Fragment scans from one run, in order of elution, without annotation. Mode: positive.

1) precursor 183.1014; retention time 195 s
MZ:97.968 h:0.517, MZ:114.967 h:0.600, MZ:121.066 h:0.817, MZ:125.059 h:0.467, MZ:140.045 h:0.433
MZ:143.996 h:0.508, MZ:155.033 h:0.417, MZ:157.975 h:0.475, MZ:159.969 h:1.000, MZ:160.980 h:0.408

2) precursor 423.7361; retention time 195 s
MZ:133.086 h:0.365, MZ:208.101 h:0.393, MZ:230.114 h:0.376, MZ:295.072 h:0.430, MZ:360.210 h:0.349
MZ:391.197 h:0.473, MZ:392.210 h:0.419, MZ:404.732 h:0.484, MZ:415.224 h:1.000, MZ:415.716 h:0.436

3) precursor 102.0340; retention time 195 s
MZ:85.123 h:0.358, MZ:88.023 h:1.000, MZ:90.523 h:0.082, MZ:99.529 h:0.792

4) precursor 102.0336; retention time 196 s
MZ:79.026 h:0.232, MZ:88.024 h:1.000, MZ:97.027 h:0.274

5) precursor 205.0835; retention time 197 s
MZ:81.983 h:0.109, MZ:127.964 h:0.129, MZ:141.096 h:0.107, MZ:159.207 h:0.029, MZ:164.990 h:0.045
MZ:183.969 h:0.098, MZ:184.101 h:0.087, MZ:191.019 h:0.022, MZ:205.082 h:1.000

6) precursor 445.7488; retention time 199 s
MZ:89.060 h:0.457, MZ:134.093 h:0.496, MZ:187.004 h:0.488, MZ:238.783 h:0.527, MZ:255.183 h:0.488
MZ:263.142 h:0.481, MZ:318.672 h:0.574, MZ:434.775 h:0.473, MZ:437.241 h:1.000, MZ:437.739 h:0.729

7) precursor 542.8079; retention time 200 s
MZ:95.048 h:0.375, MZ:173.860 h:0.438, MZ:177.110 h:0.494, MZ:205.092 h:0.455, MZ:227.933 h:0.375
MZ:312.120 h:0.409, MZ:498.491 h:1.000, MZ:507.511 h:0.619, MZ:522.293 h:0.409, MZ:534.324 h:0.409

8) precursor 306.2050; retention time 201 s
MZ:127.111 h:0.141, MZ:184.169 h:1.000, MZ:184.203 h:0.132, MZ:185.172 h:0.229, MZ:206.154 h:0.176
MZ:222.135 h:0.149, MZ:232.142 h:0.134, MZ:251.043 h:0.153, MZ:299.210 h:0.208, MZ:306.208 h:0.516

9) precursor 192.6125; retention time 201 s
MZ:129.014 h:0.172, MZ:163.096 h:0.270, MZ:172.099 h:0.358, MZ:180.088 h:0.225, MZ:181.104 h:1.000
MZ:182.111 h:0.295, MZ:184.171 h:0.214, MZ:184.222 h:0.193, MZ:189.087 h:0.249, MZ:190.110 h:0.456

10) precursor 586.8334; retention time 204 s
MZ:111.045 h:0.720, MZ:113.057 h:0.608, MZ:144.078 h:0.739, MZ:177.115 h:0.682, MZ:206.115 h:0.645
MZ:294.158 h:0.617, MZ:417.300 h:0.589, MZ:426.253 h:0.598, MZ:492.293 h:0.673, MZ:569.312 h:1.000

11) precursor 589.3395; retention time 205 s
MZ:89.058 h:0.507, MZ:133.085 h:1.000, MZ:134.089 h:0.571, MZ:177.108 h:0.571, MZ:188.098 h:0.340
MZ:207.104 h:0.335, MZ:313.199 h:0.335, MZ:357.184 h:0.340, MZ:375.197 h:0.345, MZ:589.337 h:0.414

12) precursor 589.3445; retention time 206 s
MZ:111.043 h:0.674, MZ:177.112 h:0.596, MZ:186.086 h:0.787, MZ:195.121 h:1.000, MZ:197.089 h:0.742
MZ:274.095 h:0.753, MZ:313.987 h:0.730, MZ:404.237 h:0.607, MZ:580.839 h:0.629, MZ:587.267 h:0.708

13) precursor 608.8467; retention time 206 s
MZ:133.087 h:0.964, MZ:177.112 h:0.706, MZ:272.157 h:0.625, MZ:294.161 h:0.571, MZ:327.203 h:0.714
MZ:395.231 h:0.616, MZ:481.257 h:0.679, MZ:597.850 h:0.732, MZ:600.328 h:0.714, MZ:600.837 h:1.000

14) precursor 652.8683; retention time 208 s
MZ:89.060 h:0.698, MZ:261.121 h:0.419, MZ:453.276 h:0.483, MZ:459.268 h:0.518, MZ:633.385 h:0.500
MZ:633.860 h:0.448, MZ:641.879 h:0.663, MZ:644.357 h:0.820, MZ:644.858 h:0.570, MZ:652.868 h:1.000

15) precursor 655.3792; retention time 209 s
MZ:133.086 h:1.000, MZ:283.171 h:0.354, MZ:322.134 h:0.349, MZ:347.161 h:0.301, MZ:393.209 h:0.563
MZ:437.228 h:0.314, MZ:644.362 h:0.637, MZ:645.871 h:0.292, MZ:652.332 h:0.358, MZ:652.852 h:0.489

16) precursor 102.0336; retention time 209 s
MZ:81.517 h:0.523, MZ:88.021 h:1.000, MZ:90.525 h:0.624, MZ:97.028 h:0.615, MZ:98.782 h:0.504
MZ:99.530 h:0.459

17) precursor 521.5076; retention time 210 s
MZ:144.073 h:0.479, MZ:241.136 h:0.390, MZ:244.954 h:0.397, MZ:323.220 h:0.397, MZ:345.922 h:0.418
MZ:453.967 h:0.486, MZ:508.009 h:1.000, MZ:508.581 h:0.397, MZ:510.216 h:0.452, MZ:519.014 h:0.527

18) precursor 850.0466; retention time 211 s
MZ:236.949 h:0.301, MZ:299.921 h:0.388, MZ:323.914 h:0.301, MZ:431.944 h:0.485, MZ:643.719 h:0.277
MZ:670.642 h:0.301, MZ:706.793 h:0.301, MZ:782.316 h:0.267, MZ:808.000 h:1.000, MZ:832.443 h:0.291

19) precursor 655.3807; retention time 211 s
MZ:111.043 h:0.427, MZ:133.085 h:1.000, MZ:177.110 h:0.427, MZ:221.141 h:0.593, MZ:307.166 h:0.440
MZ:508.928 h:0.533, MZ:514.306 h:0.433, MZ:644.855 h:0.473, MZ:652.858 h:0.540, MZ:655.381 h:0.640

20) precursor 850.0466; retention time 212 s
MZ:323.975 h:0.265, MZ:327.934 h:0.286, MZ:330.813 h:0.286, MZ:340.923 h:0.250, MZ:370.426 h:0.230
MZ:583.968 h:0.235, MZ:745.093 h:0.275, MZ:807.995 h:1.000, MZ:810.003 h:0.245, MZ:850.047 h:0.541

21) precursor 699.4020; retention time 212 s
MZ:89.060 h:0.637, MZ:90.059 h:0.537, MZ:243.140 h:0.587, MZ:298.672 h:0.562, MZ:303.150 h:0.512
MZ:393.207 h:0.637, MZ:481.288 h:0.570, MZ:688.395 h:0.521, MZ:696.898 h:1.000, MZ:697.383 h:0.777

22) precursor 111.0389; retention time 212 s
MZ:87.004 h:0.600, MZ:90.006 h:0.407, MZ:99.015 h:1.000, MZ:100.110 h:0.236, MZ:109.041 h:0.607

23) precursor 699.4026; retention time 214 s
MZ:133.086 h:1.000, MZ:177.111 h:0.630, MZ:217.112 h:0.521, MZ:313.171 h:0.533, MZ:331.173 h:0.624
MZ:338.186 h:0.430, MZ:415.249 h:0.527, MZ:603.351 h:0.442, MZ:688.385 h:0.958, MZ:693.396 h:0.430

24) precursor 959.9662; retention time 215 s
MZ:228.128 h:0.580, MZ:281.177 h:0.496, MZ:351.129 h:0.496, MZ:498.510 h:0.454, MZ:556.929 h:0.588
MZ:657.953 h:0.454, MZ:940.959 h:0.437, MZ:956.967 h:0.445, MZ:957.972 h:0.454, MZ:959.968 h:1.000

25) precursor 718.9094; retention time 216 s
MZ:131.079 h:0.920, MZ:213.109 h:0.773, MZ:219.127 h:0.800, MZ:345.216 h:0.800, MZ:427.251 h:0.853
MZ:652.830 h:0.853, MZ:710.407 h:1.000, MZ:710.879 h:0.907, MZ:716.443 h:0.814, MZ:718.902 h:0.973

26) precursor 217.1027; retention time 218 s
MZ:136.083 h:0.526, MZ:168.982 h:0.412, MZ:175.073 h:0.438, MZ:186.925 h:0.351, MZ:194.987 h:0.298
MZ:199.059 h:0.386, MZ:199.943 h:0.368, MZ:217.104 h:1.000

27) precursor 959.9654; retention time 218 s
MZ:248.006 h:0.142, MZ:270.935 h:0.199, MZ:342.021 h:0.220, MZ:391.824 h:0.160, MZ:560.942 h:0.149
MZ:637.249 h:0.160, MZ:637.289 h:0.177, MZ:825.968 h:0.216, MZ:901.983 h:0.160, MZ:959.966 h:1.000

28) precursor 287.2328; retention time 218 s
MZ:83.869 h:0.215, MZ:87.043 h:0.378, MZ:120.991 h:0.267, MZ:184.171 h:1.000, MZ:185.169 h:0.267
MZ:212.987 h:0.267, MZ:218.045 h:0.395, MZ:270.033 h:0.244, MZ:285.313 h:0.477, MZ:287.230 h:0.238

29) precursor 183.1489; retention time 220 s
MZ:97.967 h:0.297, MZ:125.964 h:0.263, MZ:131.975 h:0.383, MZ:141.962 h:0.440, MZ:142.956 h:0.377
MZ:143.994 h:0.269, MZ:156.143 h:0.983, MZ:159.969 h:0.594, MZ:167.073 h:0.332, MZ:183.147 h:1.000

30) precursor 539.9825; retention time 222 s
MZ:89.058 h:0.712, MZ:133.086 h:0.549, MZ:196.975 h:0.541, MZ:270.130 h:0.541, MZ:339.295 h:0.541
MZ:375.201 h:0.559, MZ:395.484 h:0.648, MZ:507.497 h:1.000, MZ:522.257 h:0.604, MZ:525.647 h:0.622

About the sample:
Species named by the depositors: Homo sapiens
Instrument: maXis
Material: personal beauty product
Method: UPLC-Q-TOF maXis positive mode
Dataset: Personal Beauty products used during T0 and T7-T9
